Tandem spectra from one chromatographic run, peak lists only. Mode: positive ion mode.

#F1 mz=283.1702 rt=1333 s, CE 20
```
43.0533 Th, 16
45.0326 Th, 100
45.0438 Th, 25
49.9768 Th, 4
51.8089 Th, 4
57.0690 Th, 18
71.0857 Th, 19
73.0283 Th, 17
82.1523 Th, 4
170.0008 Th, 16
```

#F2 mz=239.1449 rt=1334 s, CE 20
```
43.0170 Th, 4
45.0335 Th, 100
55.9344 Th, 16
56.9420 Th, 23
56.9645 Th, 11
63.8035 Th, 4
71.9284 Th, 16
75.5112 Th, 4
99.7122 Th, 4
164.9853 Th, 14
```

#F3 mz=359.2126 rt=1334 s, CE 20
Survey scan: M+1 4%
```
41.9226 Th, 22
74.9360 Th, 22
83.9196 Th, 22
168.0049 Th, 22
226.9077 Th, 88
256.8994 Th, 55
267.2706 Th, 100
289.8897 Th, 22
317.1134 Th, 85
359.2147 Th, 73
```

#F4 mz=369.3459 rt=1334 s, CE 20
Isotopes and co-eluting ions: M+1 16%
```
45.0330 Th, 100
57.0675 Th, 30
115.9531 Th, 22
161.1328 Th, 14
183.1031 Th, 19
192.2409 Th, 6
274.0142 Th, 6
286.8151 Th, 6
325.9716 Th, 6
369.3435 Th, 25
```

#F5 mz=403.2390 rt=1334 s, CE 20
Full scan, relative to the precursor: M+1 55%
```
51.9176 Th, 28
99.0416 Th, 25
163.2114 Th, 25
170.0975 Th, 25
265.9163 Th, 100
273.9101 Th, 25
306.2783 Th, 25
311.9320 Th, 97
326.2469 Th, 25
```

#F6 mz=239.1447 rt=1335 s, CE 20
```
41.0384 Th, 18
45.0327 Th, 100
45.5399 Th, 2
47.5319 Th, 2
48.6020 Th, 2
52.0717 Th, 2
61.0396 Th, 12
100.9656 Th, 8
163.0732 Th, 12
207.9992 Th, 10
```

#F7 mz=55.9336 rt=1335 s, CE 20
```
47.0046 Th, 11
48.9554 Th, 11
55.9327 Th, 100
```

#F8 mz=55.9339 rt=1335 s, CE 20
```
44.7290 Th, 2
46.3046 Th, 2
55.9336 Th, 100
```

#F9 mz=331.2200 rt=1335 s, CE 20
```
41.0368 Th, 100
43.0545 Th, 64
59.0495 Th, 51
83.0835 Th, 66
145.9646 Th, 64
168.9254 Th, 55
183.9107 Th, 54
192.9962 Th, 49
271.8563 Th, 56
273.9155 Th, 61
```

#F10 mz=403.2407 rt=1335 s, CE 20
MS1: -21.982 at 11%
```
60.0014 Th, 8
97.0403 Th, 8
172.8100 Th, 8
188.0085 Th, 27
193.8263 Th, 8
289.9349 Th, 28
295.7420 Th, 8
320.8837 Th, 8
358.7368 Th, 8
403.2419 Th, 100
```

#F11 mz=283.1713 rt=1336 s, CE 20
```
43.0546 Th, 25
44.0494 Th, 35
45.0330 Th, 100
46.0644 Th, 24
57.0694 Th, 65
67.0527 Th, 30
89.0701 Th, 24
105.0312 Th, 25
184.1643 Th, 25
205.1038 Th, 22
```

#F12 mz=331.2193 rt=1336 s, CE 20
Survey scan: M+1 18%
```
59.0480 Th, 67
122.0216 Th, 50
122.0555 Th, 53
130.9760 Th, 54
149.9011 Th, 56
160.9062 Th, 42
164.8908 Th, 43
166.9309 Th, 44
183.9090 Th, 44
331.2184 Th, 100
```

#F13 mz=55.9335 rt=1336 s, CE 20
```
41.5257 Th, 7
55.9328 Th, 100
```

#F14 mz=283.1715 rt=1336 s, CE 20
```
41.0372 Th, 18
43.0540 Th, 32
43.3522 Th, 3
43.6040 Th, 3
44.0118 Th, 16
45.0329 Th, 100
69.0680 Th, 12
100.0719 Th, 24
116.9710 Th, 14
135.1129 Th, 14
```

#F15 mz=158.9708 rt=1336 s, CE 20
```
50.9886 Th, 7
55.9324 Th, 51
55.9402 Th, 53
56.9418 Th, 100
71.9541 Th, 28
114.9831 Th, 13
147.0585 Th, 7
```

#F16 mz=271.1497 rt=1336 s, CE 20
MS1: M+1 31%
```
43.0537 Th, 73
61.0420 Th, 94
132.9015 Th, 100
142.9408 Th, 45
151.9335 Th, 58
165.8994 Th, 82
179.0009 Th, 15
210.9634 Th, 76
215.9697 Th, 21
254.2470 Th, 48
```

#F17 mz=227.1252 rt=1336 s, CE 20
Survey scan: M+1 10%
```
41.3779 Th, 12
41.8850 Th, 12
43.4267 Th, 12
44.8312 Th, 72
45.0314 Th, 100
57.0688 Th, 62
61.3259 Th, 12
65.9569 Th, 12
139.3292 Th, 12
146.2173 Th, 12
```

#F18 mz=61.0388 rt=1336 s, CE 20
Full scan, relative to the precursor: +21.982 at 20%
```
41.3638 Th, 16
43.9837 Th, 100
```

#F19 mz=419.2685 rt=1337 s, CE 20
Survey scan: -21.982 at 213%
```
41.0381 Th, 21
65.9058 Th, 4
100.0987 Th, 4
115.8620 Th, 4
124.1337 Th, 4
140.8994 Th, 4
233.8469 Th, 23
235.9276 Th, 16
312.3293 Th, 10
419.2704 Th, 100
```

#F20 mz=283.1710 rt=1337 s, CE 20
```
43.0168 Th, 62
45.0336 Th, 100
55.0539 Th, 42
55.9321 Th, 32
57.0732 Th, 40
69.0663 Th, 44
73.0284 Th, 58
130.1088 Th, 50
157.0166 Th, 69
263.9045 Th, 33
```

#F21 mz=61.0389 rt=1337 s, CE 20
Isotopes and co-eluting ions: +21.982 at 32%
```
44.0120 Th, 100
44.5127 Th, 13
59.3409 Th, 13
59.5057 Th, 13
```

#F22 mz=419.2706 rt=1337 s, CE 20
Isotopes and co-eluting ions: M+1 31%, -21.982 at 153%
```
61.0284 Th, 8
61.0395 Th, 58
126.9688 Th, 49
127.9184 Th, 8
142.9878 Th, 24
175.1107 Th, 30
189.8904 Th, 34
220.8286 Th, 29
325.9202 Th, 51
419.2679 Th, 100
```

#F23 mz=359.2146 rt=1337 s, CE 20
```
44.0120 Th, 73
80.9261 Th, 14
122.0256 Th, 14
221.0415 Th, 14
249.9564 Th, 61
260.9087 Th, 52
301.1375 Th, 59
304.0159 Th, 14
318.1866 Th, 14
359.2150 Th, 100
```

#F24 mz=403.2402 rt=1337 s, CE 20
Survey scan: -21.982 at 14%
```
77.9674 Th, 6
126.8965 Th, 6
143.8588 Th, 6
163.9728 Th, 24
208.1607 Th, 6
304.7949 Th, 17
347.1823 Th, 20
403.2387 Th, 100
```

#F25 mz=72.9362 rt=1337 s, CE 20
```
55.9336 Th, 100
57.0865 Th, 3
57.1982 Th, 3
57.9318 Th, 17
72.9369 Th, 22
```

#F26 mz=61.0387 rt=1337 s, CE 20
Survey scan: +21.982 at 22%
```
41.9725 Th, 100
```

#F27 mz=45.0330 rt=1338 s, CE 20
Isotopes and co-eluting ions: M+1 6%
```
44.9985 Th, 100
45.3217 Th, 100
```

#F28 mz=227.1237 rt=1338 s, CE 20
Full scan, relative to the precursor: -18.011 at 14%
```
44.1976 Th, 26
49.7305 Th, 26
50.6569 Th, 26
51.4763 Th, 54
72.3010 Th, 26
75.4375 Th, 26
77.3138 Th, 26
78.9936 Th, 26
82.2535 Th, 26
203.9368 Th, 100
```

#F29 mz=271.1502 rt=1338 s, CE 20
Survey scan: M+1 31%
```
152.9309 Th, 39
184.9606 Th, 100
192.9913 Th, 18
227.9631 Th, 71
```

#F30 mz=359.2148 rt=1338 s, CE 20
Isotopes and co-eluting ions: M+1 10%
```
41.0378 Th, 90
74.9498 Th, 98
165.9636 Th, 81
178.9151 Th, 69
245.9699 Th, 50
266.8899 Th, 73
297.2742 Th, 100
333.8447 Th, 73
342.3072 Th, 83
359.2108 Th, 81
```

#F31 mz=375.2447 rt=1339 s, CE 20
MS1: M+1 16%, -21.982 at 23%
```
61.0404 Th, 15
88.0404 Th, 17
90.8620 Th, 3
159.8535 Th, 3
192.9389 Th, 3
215.0561 Th, 3
254.9517 Th, 5
277.7997 Th, 3
341.3185 Th, 8
375.2463 Th, 100
```

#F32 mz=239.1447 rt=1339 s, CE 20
```
44.0121 Th, 20
45.0014 Th, 13
45.0329 Th, 100
46.0676 Th, 13
87.0421 Th, 28
89.0581 Th, 21
160.2731 Th, 4
172.9507 Th, 15
177.9910 Th, 25
197.0249 Th, 14
```

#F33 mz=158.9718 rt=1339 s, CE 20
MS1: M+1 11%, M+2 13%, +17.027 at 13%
```
45.0227 Th, 19
55.9333 Th, 100
56.9427 Th, 94
65.0132 Th, 19
100.9939 Th, 19
143.0757 Th, 19
```

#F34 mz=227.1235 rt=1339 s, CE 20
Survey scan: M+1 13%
```
45.0330 Th, 72
49.9635 Th, 16
53.0379 Th, 100
58.0788 Th, 16
61.0032 Th, 33
71.0924 Th, 86
77.9785 Th, 16
86.0845 Th, 16
133.0783 Th, 16
```

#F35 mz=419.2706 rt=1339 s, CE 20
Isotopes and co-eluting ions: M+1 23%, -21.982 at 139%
```
55.0739 Th, 10
61.0404 Th, 29
136.0479 Th, 29
154.0470 Th, 10
261.1802 Th, 10
291.9539 Th, 10
295.7177 Th, 10
299.8614 Th, 42
310.3406 Th, 10
419.2758 Th, 100
```

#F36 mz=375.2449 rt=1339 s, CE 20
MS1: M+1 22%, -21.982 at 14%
```
57.0700 Th, 15
94.0065 Th, 4
153.8635 Th, 14
162.1889 Th, 4
172.0711 Th, 4
176.2025 Th, 4
192.1756 Th, 4
257.9681 Th, 8
267.2706 Th, 11
375.2442 Th, 100
```

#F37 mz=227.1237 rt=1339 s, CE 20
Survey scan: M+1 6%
```
76.8915 Th, 16
105.0413 Th, 100
118.9190 Th, 54
144.1360 Th, 96
158.0878 Th, 16
187.9764 Th, 86
200.0016 Th, 16
201.8731 Th, 16
222.9970 Th, 16
```

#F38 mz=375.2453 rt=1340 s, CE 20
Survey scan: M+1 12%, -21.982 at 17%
```
49.0677 Th, 3
56.0392 Th, 3
128.9872 Th, 3
146.9382 Th, 11
158.0043 Th, 10
167.0569 Th, 3
203.0097 Th, 8
268.8199 Th, 3
359.3675 Th, 9
375.2454 Th, 100
```

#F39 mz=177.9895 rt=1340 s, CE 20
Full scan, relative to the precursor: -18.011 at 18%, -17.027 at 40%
```
168.8882 Th, 100
```

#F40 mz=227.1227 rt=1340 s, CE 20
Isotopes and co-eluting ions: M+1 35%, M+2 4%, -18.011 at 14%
```
41.9827 Th, 12
43.0176 Th, 97
53.0381 Th, 100
57.0732 Th, 39
59.0314 Th, 12
97.0062 Th, 14
108.0895 Th, 12
121.0636 Th, 56
165.0560 Th, 32
214.9063 Th, 12
```

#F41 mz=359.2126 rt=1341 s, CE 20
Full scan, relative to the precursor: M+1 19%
```
82.9459 Th, 62
83.0208 Th, 100
83.0837 Th, 21
162.1849 Th, 16
172.8577 Th, 79
359.2099 Th, 43
```

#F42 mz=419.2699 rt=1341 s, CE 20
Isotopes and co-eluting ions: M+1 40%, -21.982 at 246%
```
62.9799 Th, 62
91.0869 Th, 12
96.9320 Th, 12
108.1058 Th, 12
238.8175 Th, 45
260.9799 Th, 26
300.7904 Th, 40
311.8562 Th, 40
358.7226 Th, 52
419.2717 Th, 100
```

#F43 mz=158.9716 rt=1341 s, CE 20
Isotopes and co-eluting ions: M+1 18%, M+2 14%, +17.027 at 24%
```
55.9347 Th, 54
56.9410 Th, 100
60.0437 Th, 46
66.9476 Th, 23
68.0876 Th, 7
70.9576 Th, 43
122.9057 Th, 7
```

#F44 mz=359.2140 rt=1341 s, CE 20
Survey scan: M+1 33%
```
55.9334 Th, 100
184.2197 Th, 18
228.9440 Th, 73
243.1138 Th, 18
294.7379 Th, 71
301.0800 Th, 67
313.0266 Th, 18
324.2485 Th, 18
341.3007 Th, 82
```

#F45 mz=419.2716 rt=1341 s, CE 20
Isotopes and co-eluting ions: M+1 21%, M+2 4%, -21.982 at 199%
```
41.9633 Th, 4
69.0560 Th, 4
79.0526 Th, 26
85.0290 Th, 4
112.9537 Th, 4
113.9129 Th, 4
129.0694 Th, 15
215.8819 Th, 12
294.0259 Th, 22
419.2694 Th, 100
```

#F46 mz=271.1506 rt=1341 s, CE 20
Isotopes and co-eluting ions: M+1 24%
```
83.0222 Th, 69
107.9276 Th, 58
166.9512 Th, 59
213.0002 Th, 100
228.7654 Th, 13
254.2415 Th, 85
```

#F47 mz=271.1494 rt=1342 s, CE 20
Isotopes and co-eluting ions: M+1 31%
```
43.0539 Th, 100
55.9325 Th, 44
88.0054 Th, 10
134.8889 Th, 18
152.9333 Th, 30
180.0539 Th, 28
229.9524 Th, 40
254.2471 Th, 23
```

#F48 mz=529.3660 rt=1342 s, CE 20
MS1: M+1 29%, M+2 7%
```
73.0259 Th, 73
80.9713 Th, 15
89.0524 Th, 15
105.0264 Th, 15
289.7974 Th, 32
312.8040 Th, 58
313.8842 Th, 52
315.1768 Th, 71
317.8474 Th, 87
386.0724 Th, 100
```

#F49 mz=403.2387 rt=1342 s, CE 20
```
130.9942 Th, 13
211.9603 Th, 13
240.1430 Th, 13
273.1614 Th, 13
343.0276 Th, 44
366.2500 Th, 42
403.2370 Th, 100
```

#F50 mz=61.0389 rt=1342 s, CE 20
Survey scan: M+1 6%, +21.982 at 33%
```
43.6591 Th, 13
43.9828 Th, 100
47.9119 Th, 13
57.1531 Th, 13
```

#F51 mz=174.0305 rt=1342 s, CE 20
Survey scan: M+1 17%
```
44.0504 Th, 27
101.9898 Th, 100
107.0462 Th, 27
129.0014 Th, 27
```

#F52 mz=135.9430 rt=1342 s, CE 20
```
48.0186 Th, 100
60.9891 Th, 100
77.7456 Th, 100
82.6659 Th, 100
106.3951 Th, 100
107.9457 Th, 100
113.2178 Th, 100
134.4016 Th, 100
```

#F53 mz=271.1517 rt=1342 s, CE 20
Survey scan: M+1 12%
```
90.0965 Th, 16
105.9804 Th, 68
124.9304 Th, 100
160.9086 Th, 75
212.9317 Th, 39
216.1639 Th, 16
227.2133 Th, 16
257.0865 Th, 16
```

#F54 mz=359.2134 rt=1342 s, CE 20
```
57.0687 Th, 100
90.9669 Th, 16
128.8694 Th, 46
140.9718 Th, 67
163.9733 Th, 88
211.1141 Th, 63
253.9274 Th, 19
257.9193 Th, 44
296.9411 Th, 65
314.9360 Th, 23
```

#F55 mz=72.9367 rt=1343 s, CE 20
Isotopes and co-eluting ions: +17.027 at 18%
```
45.0331 Th, 23
55.9333 Th, 100
56.2159 Th, 6
63.6417 Th, 6
72.9345 Th, 30
```

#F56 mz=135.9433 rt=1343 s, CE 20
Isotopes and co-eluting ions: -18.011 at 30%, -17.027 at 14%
```
43.0877 Th, 100
61.1365 Th, 100
65.2643 Th, 100
79.9787 Th, 100
85.5603 Th, 100
111.7376 Th, 100
117.1752 Th, 100
129.2729 Th, 100
```

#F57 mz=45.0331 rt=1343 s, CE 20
```
41.8179 Th, 100
```

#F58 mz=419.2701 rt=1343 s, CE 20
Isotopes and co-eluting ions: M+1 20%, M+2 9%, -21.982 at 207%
```
125.0337 Th, 6
169.8563 Th, 19
180.9073 Th, 44
212.8211 Th, 20
283.7827 Th, 20
287.8413 Th, 29
312.0740 Th, 24
319.8715 Th, 17
341.3033 Th, 22
419.2712 Th, 100
```

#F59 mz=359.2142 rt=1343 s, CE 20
```
57.0332 Th, 86
61.0384 Th, 100
69.9417 Th, 14
165.0883 Th, 83
184.8644 Th, 73
209.9333 Th, 58
211.9414 Th, 59
267.2635 Th, 86
267.9778 Th, 55
278.1714 Th, 75
```

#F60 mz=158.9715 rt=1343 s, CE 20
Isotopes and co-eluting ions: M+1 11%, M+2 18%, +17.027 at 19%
```
42.9228 Th, 3
44.0123 Th, 5
55.9336 Th, 12
56.9411 Th, 100
70.9564 Th, 16
75.0155 Th, 5
90.0965 Th, 3
```

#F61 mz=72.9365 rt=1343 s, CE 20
```
42.3072 Th, 3
55.9337 Th, 100
58.7865 Th, 3
```

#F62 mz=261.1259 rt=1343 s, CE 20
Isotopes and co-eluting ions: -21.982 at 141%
```
55.0567 Th, 100
55.9366 Th, 68
70.9402 Th, 62
115.9653 Th, 55
129.0673 Th, 78
141.0018 Th, 52
146.9699 Th, 22
159.9763 Th, 85
201.9217 Th, 68
261.1285 Th, 68
```

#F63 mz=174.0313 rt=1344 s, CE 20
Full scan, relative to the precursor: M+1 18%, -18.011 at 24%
```
42.2642 Th, 22
44.0483 Th, 22
46.4213 Th, 22
55.9347 Th, 100
70.4487 Th, 22
80.1700 Th, 22
81.8335 Th, 22
89.1473 Th, 22
118.3521 Th, 22
141.0226 Th, 22
```

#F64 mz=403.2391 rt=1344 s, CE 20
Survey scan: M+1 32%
```
57.0687 Th, 57
61.0371 Th, 100
114.9468 Th, 53
149.9211 Th, 34
165.1003 Th, 19
220.1031 Th, 19
222.8468 Th, 19
246.1621 Th, 19
297.3009 Th, 19
403.2401 Th, 98
```

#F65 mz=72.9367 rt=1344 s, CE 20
```
44.9226 Th, 12
49.7039 Th, 12
55.9334 Th, 100
55.9448 Th, 58
56.9417 Th, 60
```

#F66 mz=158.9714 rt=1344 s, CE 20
```
43.8150 Th, 6
56.9418 Th, 100
59.0477 Th, 73
62.5878 Th, 6
63.5664 Th, 7
83.4251 Th, 6
89.6644 Th, 6
98.9852 Th, 28
113.7167 Th, 6
147.0776 Th, 6
```

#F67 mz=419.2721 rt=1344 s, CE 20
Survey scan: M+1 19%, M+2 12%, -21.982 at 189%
```
42.0325 Th, 78
130.9942 Th, 15
235.8898 Th, 70
312.8264 Th, 17
318.9416 Th, 28
333.1662 Th, 35
344.3650 Th, 67
359.2108 Th, 60
394.3277 Th, 82
419.2710 Th, 100
```

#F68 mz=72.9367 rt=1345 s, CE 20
```
55.9337 Th, 100
57.9339 Th, 58
```

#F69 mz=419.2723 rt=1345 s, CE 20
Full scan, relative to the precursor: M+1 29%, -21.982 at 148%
```
61.0517 Th, 18
127.1446 Th, 33
144.9906 Th, 20
165.0781 Th, 6
180.0159 Th, 6
206.9289 Th, 6
272.0122 Th, 26
279.1931 Th, 23
332.0782 Th, 7
419.2730 Th, 100
```

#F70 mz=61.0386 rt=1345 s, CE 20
```
43.9825 Th, 100
44.4832 Th, 52
51.4667 Th, 22
57.5649 Th, 22
```

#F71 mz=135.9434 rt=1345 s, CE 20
```
53.4853 Th, 100
57.5220 Th, 100
67.9489 Th, 100
69.4326 Th, 100
70.1364 Th, 100
76.9631 Th, 100
84.9102 Th, 100
95.7195 Th, 100
```

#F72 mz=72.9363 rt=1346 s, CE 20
```
53.4600 Th, 19
55.9329 Th, 100
57.6318 Th, 85
72.9359 Th, 89
```

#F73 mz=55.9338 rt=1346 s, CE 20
```
40.9061 Th, 9
55.9352 Th, 100
```

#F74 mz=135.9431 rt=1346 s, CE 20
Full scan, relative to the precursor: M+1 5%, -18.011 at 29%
```
56.9418 Th, 77
57.9326 Th, 100
59.4802 Th, 20
60.6239 Th, 20
60.9864 Th, 77
85.6999 Th, 20
92.6793 Th, 20
116.2362 Th, 20
121.1850 Th, 23
```

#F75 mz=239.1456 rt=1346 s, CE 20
```
45.0332 Th, 100
45.4721 Th, 3
56.9414 Th, 12
59.1957 Th, 3
70.9562 Th, 11
72.9364 Th, 29
73.9363 Th, 17
127.7878 Th, 6
159.9806 Th, 13
177.9924 Th, 6
```

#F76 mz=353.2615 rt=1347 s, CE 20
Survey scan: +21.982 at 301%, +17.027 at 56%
```
45.0331 Th, 49
61.0393 Th, 57
89.0568 Th, 100
229.9036 Th, 67
232.1463 Th, 18
257.7775 Th, 13
262.8828 Th, 76
264.1963 Th, 13
267.9034 Th, 31
283.9185 Th, 42
```

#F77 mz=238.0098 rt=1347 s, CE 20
```
45.0326 Th, 100
45.0424 Th, 15
55.9335 Th, 18
72.9355 Th, 17
89.9415 Th, 13
115.9548 Th, 14
116.9731 Th, 10
159.0357 Th, 10
164.9830 Th, 9
206.9928 Th, 10
```

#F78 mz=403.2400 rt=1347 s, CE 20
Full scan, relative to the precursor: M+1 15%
```
41.0329 Th, 15
60.9401 Th, 15
91.0884 Th, 15
125.0931 Th, 36
164.8822 Th, 15
201.0566 Th, 15
251.1984 Th, 15
258.1057 Th, 15
350.7383 Th, 15
403.2365 Th, 100
```

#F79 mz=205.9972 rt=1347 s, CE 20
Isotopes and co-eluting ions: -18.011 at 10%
```
45.0312 Th, 16
58.3859 Th, 16
95.8334 Th, 98
98.4980 Th, 16
114.9620 Th, 100
178.4126 Th, 16
```

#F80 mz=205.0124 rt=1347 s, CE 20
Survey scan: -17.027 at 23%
```
55.9336 Th, 62
61.0382 Th, 92
71.9515 Th, 100
73.0257 Th, 73
118.9406 Th, 50
119.8891 Th, 15
134.0315 Th, 33
198.8519 Th, 15
```

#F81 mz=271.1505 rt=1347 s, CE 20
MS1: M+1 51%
```
43.0545 Th, 84
45.0331 Th, 73
55.0541 Th, 71
113.9584 Th, 66
132.9044 Th, 75
132.9680 Th, 64
144.9582 Th, 75
161.9570 Th, 88
200.9892 Th, 77
210.9323 Th, 100
```

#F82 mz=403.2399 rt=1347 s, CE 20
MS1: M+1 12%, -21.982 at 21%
```
55.9332 Th, 26
104.9781 Th, 6
166.8802 Th, 6
193.1220 Th, 22
221.8718 Th, 6
252.1909 Th, 6
308.8451 Th, 14
348.4109 Th, 6
350.3911 Th, 6
403.2404 Th, 100
```

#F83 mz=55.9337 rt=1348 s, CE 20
```
55.9333 Th, 100
```

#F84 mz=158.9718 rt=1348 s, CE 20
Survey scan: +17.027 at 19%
```
40.9121 Th, 6
43.0173 Th, 36
55.9346 Th, 95
56.9414 Th, 100
70.9578 Th, 16
79.9450 Th, 6
93.8587 Th, 6
```

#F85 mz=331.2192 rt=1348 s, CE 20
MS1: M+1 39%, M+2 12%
```
57.0331 Th, 34
90.9472 Th, 34
102.9474 Th, 25
104.9492 Th, 39
130.9763 Th, 32
145.9635 Th, 34
209.9625 Th, 28
212.9242 Th, 32
240.0505 Th, 40
331.2172 Th, 100
```

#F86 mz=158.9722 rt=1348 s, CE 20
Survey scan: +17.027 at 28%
```
55.9337 Th, 26
56.9419 Th, 100
59.0502 Th, 13
70.9565 Th, 7
72.9361 Th, 8
132.9675 Th, 23
139.1215 Th, 3
```

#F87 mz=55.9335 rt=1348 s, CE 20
```
44.0734 Th, 4
52.4512 Th, 4
55.9338 Th, 100
```

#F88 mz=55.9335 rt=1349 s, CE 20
```
43.6923 Th, 6
50.8361 Th, 6
55.9339 Th, 100
```

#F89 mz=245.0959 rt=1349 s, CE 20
```
41.2204 Th, 38
43.0547 Th, 38
43.9399 Th, 38
44.7963 Th, 38
48.1014 Th, 38
55.4548 Th, 38
60.1744 Th, 38
64.7372 Th, 38
218.0158 Th, 96
226.2457 Th, 100
```

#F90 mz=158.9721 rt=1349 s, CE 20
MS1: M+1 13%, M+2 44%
```
55.9351 Th, 100
56.9411 Th, 91
61.4540 Th, 8
66.1920 Th, 8
125.8223 Th, 8
139.7525 Th, 8
146.1451 Th, 8
```

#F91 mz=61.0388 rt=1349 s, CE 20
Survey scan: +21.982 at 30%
```
40.7816 Th, 100
43.7838 Th, 100
44.5169 Th, 100
47.8076 Th, 100
```

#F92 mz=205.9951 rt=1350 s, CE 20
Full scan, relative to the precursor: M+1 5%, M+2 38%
```
47.0456 Th, 16
82.9878 Th, 16
84.9567 Th, 100
106.9552 Th, 16
113.1275 Th, 16
118.8690 Th, 16
131.0409 Th, 16
```

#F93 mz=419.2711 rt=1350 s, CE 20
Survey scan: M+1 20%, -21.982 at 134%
```
60.0793 Th, 10
130.8647 Th, 10
131.9168 Th, 10
142.8689 Th, 10
144.1210 Th, 11
235.2120 Th, 10
242.2449 Th, 22
262.9664 Th, 10
291.0683 Th, 10
419.2733 Th, 100
```

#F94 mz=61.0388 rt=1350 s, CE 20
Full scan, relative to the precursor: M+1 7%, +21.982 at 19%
```
43.9846 Th, 100
```

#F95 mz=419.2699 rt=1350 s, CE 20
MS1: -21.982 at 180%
```
97.8844 Th, 15
103.9467 Th, 15
109.8747 Th, 15
135.9915 Th, 15
148.8077 Th, 15
198.9051 Th, 15
347.9372 Th, 42
348.9160 Th, 27
403.8573 Th, 45
419.2662 Th, 100
```

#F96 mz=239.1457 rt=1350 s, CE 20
```
40.6392 Th, 4
45.0328 Th, 100
46.0366 Th, 25
52.8435 Th, 4
56.9412 Th, 34
116.9601 Th, 8
132.9777 Th, 6
147.9716 Th, 18
163.9738 Th, 28
177.9898 Th, 9
```

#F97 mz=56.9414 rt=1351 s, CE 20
```
55.6516 Th, 26
55.9343 Th, 100
56.3574 Th, 26
57.9330 Th, 94
60.9376 Th, 26
61.1439 Th, 26
61.6673 Th, 26
62.0939 Th, 26
62.1162 Th, 26
75.1184 Th, 26
```

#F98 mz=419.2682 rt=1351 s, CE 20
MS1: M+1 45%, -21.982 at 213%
```
154.0606 Th, 33
184.9372 Th, 5
215.0141 Th, 24
271.7612 Th, 37
323.9003 Th, 11
327.6593 Th, 5
341.8703 Th, 5
419.2706 Th, 100
```

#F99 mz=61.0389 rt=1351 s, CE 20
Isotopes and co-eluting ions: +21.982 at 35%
```
59.6221 Th, 100
61.0677 Th, 100
```

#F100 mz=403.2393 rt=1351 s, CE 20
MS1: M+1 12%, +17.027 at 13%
```
84.0118 Th, 19
184.9630 Th, 100
189.8882 Th, 51
192.8826 Th, 77
222.8186 Th, 19
281.8701 Th, 62
316.7949 Th, 55
321.3569 Th, 19
346.2316 Th, 19
398.7689 Th, 19
```

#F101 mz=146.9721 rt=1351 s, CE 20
```
56.2064 Th, 100
65.0867 Th, 100
76.5638 Th, 100
83.2758 Th, 100
90.5835 Th, 100
108.3037 Th, 100
110.1912 Th, 100
133.9610 Th, 100
```

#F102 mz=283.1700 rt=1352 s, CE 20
```
41.0383 Th, 67
45.0331 Th, 100
45.0409 Th, 27
55.0176 Th, 17
55.0529 Th, 59
69.0700 Th, 22
71.0844 Th, 22
79.0538 Th, 17
84.0431 Th, 21
90.0621 Th, 22
```

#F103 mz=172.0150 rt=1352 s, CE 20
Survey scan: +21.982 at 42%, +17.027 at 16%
```
55.9334 Th, 100
65.1235 Th, 22
79.2607 Th, 22
103.5913 Th, 22
107.1601 Th, 22
114.1999 Th, 22
146.1451 Th, 22
151.7459 Th, 22
158.4041 Th, 22
169.8352 Th, 22
```

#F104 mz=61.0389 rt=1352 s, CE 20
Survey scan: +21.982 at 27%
```
47.1405 Th, 100
```

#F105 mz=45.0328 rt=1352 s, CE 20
```
45.5208 Th, 100
```

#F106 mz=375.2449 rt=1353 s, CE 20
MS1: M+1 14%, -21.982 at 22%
```
46.9270 Th, 2
113.0072 Th, 2
170.8613 Th, 8
187.1582 Th, 2
230.0413 Th, 2
241.9438 Th, 2
269.9743 Th, 2
285.8653 Th, 8
295.8150 Th, 2
375.2433 Th, 100
```

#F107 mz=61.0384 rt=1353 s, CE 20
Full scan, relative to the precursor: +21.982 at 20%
```
45.0069 Th, 90
53.1226 Th, 100
```

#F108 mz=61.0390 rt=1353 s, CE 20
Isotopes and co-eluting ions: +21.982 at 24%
```
51.7003 Th, 100
57.9639 Th, 100
```

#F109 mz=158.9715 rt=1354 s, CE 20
```
55.9341 Th, 100
55.9464 Th, 81
56.9410 Th, 100
70.9575 Th, 64
72.9549 Th, 64
131.9168 Th, 12
```

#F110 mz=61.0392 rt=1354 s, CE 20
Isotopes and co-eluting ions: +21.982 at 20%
```
47.2873 Th, 100
48.6787 Th, 100
```

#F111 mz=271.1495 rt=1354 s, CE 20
```
45.0336 Th, 100
53.0381 Th, 45
55.9370 Th, 44
57.9313 Th, 28
61.0391 Th, 36
150.9322 Th, 28
153.9668 Th, 25
193.9227 Th, 19
254.2459 Th, 69
255.2121 Th, 17
```

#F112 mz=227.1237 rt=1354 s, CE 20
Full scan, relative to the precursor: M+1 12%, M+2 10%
```
45.0323 Th, 100
46.9766 Th, 15
55.9337 Th, 60
95.0318 Th, 15
135.9878 Th, 15
142.9291 Th, 15
147.1005 Th, 15
178.2111 Th, 15
187.9245 Th, 15
189.0465 Th, 15
```

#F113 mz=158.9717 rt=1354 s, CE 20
```
40.9262 Th, 8
43.0174 Th, 34
55.9338 Th, 58
56.9420 Th, 100
71.9515 Th, 39
81.0081 Th, 8
92.0555 Th, 8
151.9764 Th, 8
```

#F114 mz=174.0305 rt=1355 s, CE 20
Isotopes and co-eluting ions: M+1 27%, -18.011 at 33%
```
52.9464 Th, 20
71.9525 Th, 73
75.0748 Th, 20
87.0425 Th, 100
100.9939 Th, 20
101.8550 Th, 22
136.9904 Th, 20
```

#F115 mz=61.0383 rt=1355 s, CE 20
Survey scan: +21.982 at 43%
```
53.6072 Th, 100
59.3119 Th, 100
```

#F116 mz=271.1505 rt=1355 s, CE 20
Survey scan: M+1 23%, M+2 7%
```
47.0111 Th, 16
55.9321 Th, 36
67.0527 Th, 77
81.0732 Th, 16
130.9761 Th, 75
134.8923 Th, 82
192.9090 Th, 50
203.9086 Th, 79
221.9262 Th, 100
254.2423 Th, 73
```

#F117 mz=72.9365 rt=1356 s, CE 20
```
43.9316 Th, 4
55.6305 Th, 4
55.9341 Th, 100
56.9333 Th, 28
61.7562 Th, 4
72.9363 Th, 46
```

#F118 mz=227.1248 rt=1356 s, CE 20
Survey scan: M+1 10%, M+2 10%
```
40.9606 Th, 89
45.0354 Th, 91
121.0635 Th, 100
126.9478 Th, 16
149.0090 Th, 46
223.0956 Th, 16
223.9039 Th, 16
```

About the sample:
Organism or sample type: Homo sapiens
MS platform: Bruker TIMS tof MS
Study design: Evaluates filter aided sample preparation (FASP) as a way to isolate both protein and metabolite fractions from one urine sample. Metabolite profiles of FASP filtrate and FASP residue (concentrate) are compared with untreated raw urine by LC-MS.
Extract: FASP filtrate
Material: urine
Run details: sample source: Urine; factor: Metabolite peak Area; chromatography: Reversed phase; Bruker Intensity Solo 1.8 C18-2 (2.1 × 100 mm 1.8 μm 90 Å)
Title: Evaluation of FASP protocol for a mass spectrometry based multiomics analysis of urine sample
